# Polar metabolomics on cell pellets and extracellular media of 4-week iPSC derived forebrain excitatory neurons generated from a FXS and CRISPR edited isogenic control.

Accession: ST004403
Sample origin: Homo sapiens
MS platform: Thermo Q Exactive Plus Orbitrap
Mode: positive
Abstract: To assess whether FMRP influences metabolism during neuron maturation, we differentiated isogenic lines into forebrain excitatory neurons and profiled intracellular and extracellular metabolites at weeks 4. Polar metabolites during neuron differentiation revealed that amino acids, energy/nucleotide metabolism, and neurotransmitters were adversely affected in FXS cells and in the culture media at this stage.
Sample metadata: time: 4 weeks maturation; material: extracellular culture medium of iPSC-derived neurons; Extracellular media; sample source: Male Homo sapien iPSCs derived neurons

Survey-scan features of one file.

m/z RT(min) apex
107.086 14.00 4.0e4
161.092 14.00 3.8e4
154.990 14.00 3.5e4
224.111 14.02 1.8e5
436.342 14.02 7.7e4
254.175 14.02 5.2e4
212.087 14.02 4.6e4
110.097 14.02 4.4e4
226.180 14.02 4.4e4
195.113 14.02 4.2e4
112.040 14.02 3.9e4
300.645 14.05 1.5e5
173.092 14.05 5.9e4
216.123 14.05 4.2e4
104.107 14.07 2.6e5
250.051 14.07 1.7e5
417.377 14.07 1.2e5
268.177 14.07 9.7e4
72.082 14.07 6.5e4
145.108 14.07 5.6e4
117.139 14.07 5.4e4
182.118 14.07 5.1e4
194.154 14.07 4.7e4
187.144 14.07 4.6e4
120.102 14.10 5.7e4
213.094 14.10 5.6e4
165.102 14.10 5.6e4
234.149 14.10 4.6e4
212.106 14.10 4.6e4
232.170 14.10 4.2e4
135.081 14.10 4.1e4
190.144 14.10 3.7e4
339.264 14.12 2.8e5
428.275 14.12 1.8e5
453.343 14.12 6.3e4
200.201 14.12 4.4e4
203.184 14.12 4.3e4
126.078 14.12 4.2e4
192.138 14.12 4.1e4
178.108 14.12 3.4e4
